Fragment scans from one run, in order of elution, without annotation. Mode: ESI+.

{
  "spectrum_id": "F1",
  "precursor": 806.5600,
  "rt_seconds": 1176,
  "mz_array": [146.982,184.074,491.254,601.520,623.502,747.494,806.568],
  "intensity_array": [44,4,3,25,100,63,37]
}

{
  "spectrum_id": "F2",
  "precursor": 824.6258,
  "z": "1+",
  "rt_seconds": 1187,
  "mz_array": [168.042,184.073,185.076,198.089,228.196,234.833,240.769,411.497,516.761,538.790,621.635,665.006,765.468,787.099],
  "intensity_array": [5,100,12,19,5,5,5,4,5,5,6,5,8,5]
}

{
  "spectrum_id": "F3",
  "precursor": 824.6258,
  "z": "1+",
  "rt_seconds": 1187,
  "mz_array": [184.061,502.200,529.465,640.518,641.423,683.145,683.766,689.436,764.613,765.413,766.509,788.639,806.642,807.530],
  "intensity_array": [15,3,5,4,6,2,2,4,14,100,66,3,8,3]
}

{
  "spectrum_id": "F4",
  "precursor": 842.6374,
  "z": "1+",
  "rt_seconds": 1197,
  "mz_array": [184.024,462.228,464.316,504.317,561.233,659.528,701.336,757.547,782.493,783.413,784.461,790.905,813.225,814.635],
  "intensity_array": [8,13,5,3,3,7,6,4,10,100,72,3,3,3]
}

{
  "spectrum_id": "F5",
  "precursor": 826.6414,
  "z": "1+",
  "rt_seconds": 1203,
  "mz_array": [184.077,462.250,496.050,554.451,684.531,685.450,765.253,767.442,768.580,790.557,794.539,797.553,806.590,808.689],
  "intensity_array": [25,8,8,7,10,6,8,85,100,10,28,6,7,12]
}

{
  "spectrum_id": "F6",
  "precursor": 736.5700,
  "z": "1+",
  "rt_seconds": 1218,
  "mz_array": [125.000,184.074,185.077,186.078],
  "intensity_array": [4,100,24,10]
}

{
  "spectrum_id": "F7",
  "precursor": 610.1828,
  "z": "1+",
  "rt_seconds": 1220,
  "mz_array": [147.066,149.045,221.085,239.095,266.999,281.051,285.010,299.062,344.977,355.070,400.985,415.037,418.996,489.056],
  "intensity_array": [4,16,31,10,9,19,22,14,4,100,15,10,5,3]
}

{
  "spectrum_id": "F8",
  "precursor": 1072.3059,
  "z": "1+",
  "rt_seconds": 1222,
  "mz_array": [281.034,281.981,340.888,354.983,356.018,371.026,429.111,430.003,446.038,503.052,504.163,1022.265,1036.977,1038.117],
  "intensity_array": [24,20,22,82,47,19,47,38,21,31,15,11,17,100]
}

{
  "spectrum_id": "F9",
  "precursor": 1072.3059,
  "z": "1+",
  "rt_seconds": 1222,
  "mz_array": [266.942,281.018,325.089,341.019,355.089,359.074,371.040,429.081,445.130,503.108,577.121,1035.071,1036.554,1037.256],
  "intensity_array": [10,22,10,21,100,8,25,62,20,53,7,7,21,71]
}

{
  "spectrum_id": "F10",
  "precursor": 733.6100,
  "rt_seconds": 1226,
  "mz_array": [125.000,184.073,185.077,186.078],
  "intensity_array": [3,100,25,11]
}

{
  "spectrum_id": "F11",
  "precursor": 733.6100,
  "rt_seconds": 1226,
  "mz_array": [183.969,184.993,186.047,609.487,715.482],
  "intensity_array": [100,27,12,3,17]
}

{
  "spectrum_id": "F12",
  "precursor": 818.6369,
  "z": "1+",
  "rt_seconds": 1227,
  "mz_array": [184.069,185.231,506.414,524.413,552.288,635.558,675.195,758.546,759.505,760.622],
  "intensity_array": [25,1,1,1,1,2,1,1,15,100]
}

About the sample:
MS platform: LTQ Velos ETD
Method: LC-MS/MS lipidomics positive mode
Run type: pooled QC
Title: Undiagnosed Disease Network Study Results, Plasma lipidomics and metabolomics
